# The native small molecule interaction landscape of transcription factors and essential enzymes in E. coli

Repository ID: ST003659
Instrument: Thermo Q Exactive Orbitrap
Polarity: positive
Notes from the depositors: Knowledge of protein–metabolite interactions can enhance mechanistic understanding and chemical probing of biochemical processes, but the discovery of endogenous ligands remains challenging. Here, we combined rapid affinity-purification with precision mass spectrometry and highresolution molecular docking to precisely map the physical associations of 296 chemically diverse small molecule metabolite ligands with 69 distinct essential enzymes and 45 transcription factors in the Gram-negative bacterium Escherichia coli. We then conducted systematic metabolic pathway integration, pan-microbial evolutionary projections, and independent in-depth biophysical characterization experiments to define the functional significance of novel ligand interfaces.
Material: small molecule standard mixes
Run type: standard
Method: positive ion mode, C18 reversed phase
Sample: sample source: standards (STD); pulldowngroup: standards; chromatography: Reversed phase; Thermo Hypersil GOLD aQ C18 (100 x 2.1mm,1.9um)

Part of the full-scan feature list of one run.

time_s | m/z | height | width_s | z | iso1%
484 | 397.368 | 4.4e4 | 8 | - | -
484 | 628.499 | 4.0e4 | 8 | - | -
484 | 315.194 | 3.1e4 | 9 | - | -
485 | 546.488 | 1.4e5 | 48 | 1 | 41
485 | 254.247 | 1.2e5 | 7 | - | -
485 | 396.420 | 5.9e4 | 5 | - | -
485 | 336.967 | 5.1e4 | 17 | - | -
485 | 327.078 | 4.2e4 | 10 | - | -
485 | 436.342 | 3.6e4 | 11 | - | -
486 | 567.555 | 8.8e4 | 7 | - | -
486 | 347.183 | 4.5e4 | 26 | - | -
486 | 394.353 | 4.2e4 | 20 | - | -
486 | 258.279 | 3.9e4 | 14 | - | -
486 | 273.110 | 3.8e4 | 7 | - | -
486 | 179.143 | 3.8e4 | 20 | - | -
486 | 247.169 | 3.6e4 | 19 | - | -
486 | 255.195 | 3.2e4 | 9 | - | -
487 | 629.192 | 1.3e5 | 6 | 1 | 50
488 | 350.946 | 5.4e4 | 28 | - | -
488 | 279.120 | 4.0e4 | 12 | - | -
489 | 428.381 | 9.0e4 | 83 | - | -
489 | 645.579 | 5.7e4 | 12 | - | -
489 | 294.957 | 4.4e4 | 28 | - | -
489 | 367.173 | 4.3e4 | 13 | - | -
489 | 180.102 | 4.0e4 | 19 | - | -
489 | 353.157 | 3.9e4 | 20 | - | -
489 | 235.206 | 3.9e4 | 11 | - | -
489 | 339.178 | 3.8e4 | 13 | - | -
490 | 683.349 | 1.3e5 | 6 | - | -
490 | 327.326 | 1.1e5 | 5 | - | -
490 | 287.276 | 6.1e4 | 58 | - | -
490 | 449.305 | 5.7e4 | 4 | - | -
490 | 271.227 | 3.4e4 | 5 | - | -
491 | 207.174 | 4.2e4 | 23 | - | -
491 | 161.096 | 4.0e4 | 19 | - | -
491 | 335.219 | 3.8e4 | 11 | - | -
492 | 209.078 | 5.9e4 | 68 | - | -
492 | 737.574 | 5.3e4 | 18 | - | -
492 | 265.142 | 3.7e4 | 6 | - | -
493 | 468.477 | 8.0e4 | 6 | - | -
493 | 337.272 | 4.2e4 | 10 | - | -
494 | 307.224 | 5.2e4 | 69 | - | -
494 | 531.387 | 5.2e4 | 15 | - | -
494 | 269.211 | 5.1e4 | 76 | - | -
494 | 223.064 | 4.7e4 | 21 | - | -
494 | 349.182 | 4.5e4 | 50 | - | -
494 | 369.188 | 4.3e4 | 6 | - | -
495 | 710.285 | 1.9e5 | 6 | - | -
495 | 880.744 | 9.4e4 | 48 | - | -
495 | 875.789 | 8.6e4 | 76 | - | -
495 | 607.613 | 8.3e4 | 14 | - | -
495 | 701.492 | 5.5e4 | 115 | - | -
495 | 732.617 | 5.5e4 | 20 | - | -
495 | 163.075 | 4.5e4 | 47 | - | -
495 | 318.241 | 4.4e4 | 56 | - | -
495 | 201.073 | 4.4e4 | 41 | - | -
495 | 309.240 | 4.1e4 | 6 | - | -
496 | 753.350 | 9.3e4 | 6 | - | -
496 | 444.337 | 5.1e4 | 7 | - | -
498 | 439.203 | 2.2e5 | 5 | 1 | 23
498 | 677.466 | 1.8e5 | 6 | 1 | 59
498 | 767.375 | 1.8e5 | 6 | 1 | 44
498 | 662.992 | 1.3e5 | 5 | - | -
498 | 743.394 | 1.3e5 | 5 | - | -
498 | 762.381 | 1.2e5 | 4 | - | -
498 | 660.533 | 1.1e5 | 118 | - | -
498 | 804.380 | 9.7e4 | 5 | - | -
498 | 762.558 | 8.7e4 | 8 | - | -
498 | 441.267 | 8.5e4 | 7 | - | -
498 | 579.546 | 7.9e4 | 14 | - | -
498 | 745.504 | 7.8e4 | 5 | - | -
498 | 535.520 | 7.2e4 | 12 | - | -
498 | 589.354 | 7.2e4 | 8 | - | -
498 | 336.561 | 6.5e4 | 4 | - | -
498 | 445.120 | 5.9e4 | 42 | - | -
498 | 501.376 | 5.9e4 | 33 | - | -
498 | 399.199 | 5.4e4 | 56 | - | -
498 | 380.304 | 4.8e4 | 12 | - | -
498 | 748.539 | 2.2e5 | 6 | 1 | 41
498 | 173.961 | 2.2e5 | 25 | - | -
498 | 741.464 | 1.8e5 | 5 | - | -
498 | 663.907 | 1.6e5 | 6 | - | -
498 | 879.741 | 1.6e5 | 65 | - | -
498 | 251.046 | 1.2e5 | 7 | - | -
498 | 803.447 | 1.0e5 | 6 | - | -
498 | 670.411 | 9.0e4 | 6 | - | -
498 | 637.588 | 7.9e4 | 15 | - | -
498 | 669.461 | 7.8e4 | 9 | - | -
498 | 662.445 | 7.2e4 | 8 | - | -
498 | 780.942 | 5.8e4 | 7 | - | -
498 | 467.875 | 4.9e4 | 42 | - | -
498 | 221.190 | 4.7e4 | 31 | - | -
498 | 735.658 | 4.1e4 | 8 | - | -
500 | 753.419 | 2.1e5 | 6 | 1 | 30
500 | 242.284 | 8.7e4 | 56 | - | -
500 | 496.269 | 7.7e4 | 4 | - | -
500 | 648.428 | 6.3e4 | 5 | - | -
500 | 291.194 | 5.1e4 | 89 | - | -
500 | 394.352 | 4.8e4 | 19 | - | -
500 | 215.089 | 4.5e4 | 35 | - | -
